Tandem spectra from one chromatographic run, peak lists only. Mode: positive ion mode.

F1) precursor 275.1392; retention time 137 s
mz = [84.079,132.085,146.061,158.093,162.068,171.079,172.112,178.084,186.973,216.147,228.121,232.056,234.152,275.138];
intensity = [18,25,18,15,19,17,15,21,18,17,14,14,17,100];

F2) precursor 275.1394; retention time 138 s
mz = [134.081,163.072,176.068,176.093,188.116,199.094,217.091,227.115,234.138,242.130,245.109,259.208,260.089,275.140];
intensity = [20,11,24,12,12,13,27,15,14,16,14,12,16,100];

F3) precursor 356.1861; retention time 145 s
mz = [84.082,110.072,120.078,156.079,177.099,191.111,198.071,226.102,240.109,257.116,285.122,354.141,354.214,356.185];
intensity = [22,12,12,17,10,10,12,11,13,13,14,12,12,100];

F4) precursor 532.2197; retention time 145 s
mz = [86.096,219.082,231.064,234.070,237.091,265.086,275.061,275.092,282.091,297.111,342.109,473.145,474.149,532.219];
intensity = [17,10,12,9,11,13,13,21,15,23,22,100,17,64];

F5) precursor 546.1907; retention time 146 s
mz = [83.085,126.090,138.094,163.087,228.133,262.104,357.090,385.085,386.082,403.096,404.098,405.093,407.096,546.189];
intensity = [4,7,4,5,3,3,5,24,7,100,21,6,3,29];

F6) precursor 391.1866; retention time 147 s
mz = [145.075,173.071,185.071,186.081,233.129,245.128,249.158,273.123,274.127,291.134,375.194,389.176,389.216,391.186];
intensity = [1,2,1,1,1,2,1,13,2,3,1,2,1,100];

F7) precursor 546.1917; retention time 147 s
mz = [83.084,126.092,131.049,163.088,180.104,195.011,228.133,357.088,385.084,386.089,403.096,404.098,405.096,546.191];
intensity = [8,5,3,8,3,4,3,3,30,8,100,22,4,28];

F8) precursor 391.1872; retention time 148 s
mz = [86.097,132.081,173.071,185.069,227.122,245.127,251.120,273.124,274.122,291.131,345.192,389.177,389.216,391.188];
intensity = [6,5,11,10,6,11,4,50,7,9,4,4,7,100];

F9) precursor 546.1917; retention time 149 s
mz = [83.084,126.089,136.076,138.092,163.084,340.066,357.090,385.084,386.085,403.095,404.096,405.093,407.091,546.192];
intensity = [4,8,4,5,7,4,4,28,8,100,18,8,6,30];

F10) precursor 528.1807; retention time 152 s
mz = [138.090,158.095,217.108,238.015,326.047,328.061,329.063,331.069,403.095,483.163,511.159,525.288,526.292,528.182];
intensity = [6,6,9,4,10,4,5,4,4,4,4,66,17,100];

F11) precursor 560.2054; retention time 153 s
mz = [83.086,126.090,163.087,195.009,327.080,340.061,343.074,357.089,385.084,386.087,403.095,404.098,405.097,560.205];
intensity = [4,5,10,3,3,3,3,6,29,7,100,24,7,12];

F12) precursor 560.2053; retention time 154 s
mz = [83.085,126.091,163.085,327.076,340.062,343.076,357.092,385.085,386.084,403.095,404.097,405.096,560.207];
intensity = [3,5,8,2,2,2,4,27,6,100,19,5,12];

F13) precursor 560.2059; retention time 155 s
mz = [83.085,126.090,163.086,195.010,329.056,357.089,385.086,386.088,387.082,403.094,404.099,405.094,417.109,560.205];
intensity = [3,4,10,3,2,5,32,8,2,100,19,7,2,7];

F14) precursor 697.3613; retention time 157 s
mz = [89.060,133.088,137.060,164.075,166.084,169.073,171.081,177.113,180.102,207.093,247.143,694.294,695.333,697.360];
intensity = [2,2,1,2,2,2,1,1,2,2,2,1,1,100];

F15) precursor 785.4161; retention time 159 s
mz = [89.059,116.069,120.081,177.109,180.100,181.105,263.133,265.189,282.124,347.156,413.153,767.467,782.390,785.415];
intensity = [3,1,1,1,6,1,1,1,1,1,1,2,1,100];

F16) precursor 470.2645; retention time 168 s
mz = [110.070,156.076,180.098,271.141,272.150,285.159,345.140,345.180,422.303,468.306,470.264];
intensity = [24,13,3,2,2,2,2,11,4,100,24];

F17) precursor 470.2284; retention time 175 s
mz = [166.050,180.102,199.123,213.101,213.137,225.103,239.116,266.118,267.118,285.121,317.151,345.145,346.145,470.231];
intensity = [3,10,5,7,4,5,5,3,4,5,4,100,17,12];

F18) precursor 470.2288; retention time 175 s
mz = [180.101,213.102,227.118,285.121,317.150,345.144,346.147,347.152,467.293,468.299,470.228];
intensity = [3,4,2,2,2,100,17,3,3,3,19];

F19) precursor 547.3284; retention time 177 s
mz = [180.099,197.108,213.137,223.123,224.130,225.135,239.156,271.143,272.153,297.159,298.167,422.247,545.320,547.329];
intensity = [12,11,16,13,11,14,15,17,23,32,64,23,16,100];

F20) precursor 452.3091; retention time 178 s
mz = [95.083,105.070,110.073,126.092,145.098,147.119,180.102,307.105,417.300,431.329,449.280,450.243,450.295,452.306];
intensity = [16,12,19,17,11,13,19,11,11,17,12,20,20,100];

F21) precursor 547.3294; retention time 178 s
mz = [180.104,197.109,223.123,224.132,225.142,239.157,271.143,272.153,297.162,298.168,299.169,422.245,545.310,547.324];
intensity = [38,15,10,20,14,11,10,31,30,43,19,26,22,100];

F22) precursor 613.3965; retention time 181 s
mz = [120.082,121.089,122.094,124.075,164.070,180.102,181.105,182.082,182.117,303.170,304.173,305.183,307.202,485.250];
intensity = [5,5,7,9,7,100,30,6,31,32,22,10,24,10];

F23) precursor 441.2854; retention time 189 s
mz = [81.071,93.067,105.071,107.085,119.087,165.071,171.116,180.097,221.154,369.239,385.234,403.251,405.263,439.258];
intensity = [57,97,70,60,60,93,100,70,60,70,66,91,92,59];

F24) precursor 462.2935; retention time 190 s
mz = [95.084,105.069,126.090,169.103,180.102,199.109,201.103,207.104,255.170,260.166,288.167,305.179,430.271,460.316];
intensity = [36,48,31,25,70,30,31,27,27,49,42,31,100,65];

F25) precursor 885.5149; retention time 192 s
mz = [180.102,301.156,302.157,331.166,343.165,344.172,345.180,398.342,468.245,593.335,594.335,760.430,883.495,885.513];
intensity = [13,23,8,8,100,37,9,12,18,39,13,7,8,47];

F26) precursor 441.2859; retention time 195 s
mz = [93.068,95.087,119.085,129.054,145.102,149.097,159.079,163.112,171.113,293.189,369.246,385.238,387.254,439.266];
intensity = [42,60,92,54,100,75,42,39,40,41,42,48,81,60];

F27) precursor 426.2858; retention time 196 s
mz = [173.133,303.173,353.254,371.256,372.252,389.270,390.264,391.271,407.283,408.277,409.276,410.286,423.277,426.286];
intensity = [5,5,8,7,6,10,12,5,8,100,26,4,6,38];

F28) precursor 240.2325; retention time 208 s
mz = [79.055,85.064,93.072,105.071,121.101,166.057,175.151,183.168,187.058,205.023,219.054,221.154,228.118,240.233];
intensity = [9,6,8,7,10,9,7,11,7,6,6,6,6,100];

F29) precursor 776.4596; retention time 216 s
mz = [120.078,126.089,180.102,181.104,259.147,285.163,299.174,303.170,305.188,359.198,360.201,484.282,485.286,486.295];
intensity = [3,4,100,18,3,9,4,7,15,48,7,72,19,6];

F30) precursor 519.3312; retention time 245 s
mz = [81.068,95.087,107.085,128.058,129.066,145.099,167.089,251.200,343.189,369.254,501.316,516.303,517.312,519.328];
intensity = [11,12,13,9,10,12,10,12,9,10,11,9,61,100];

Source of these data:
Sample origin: Homo sapiens
Mass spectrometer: maXis
Extract: methanol-water (1:1)
Clinical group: liver cirrhosis
Method: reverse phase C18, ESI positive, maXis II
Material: feces
Project: twin study
Tags: fecal, NAFLD, twins
Accession: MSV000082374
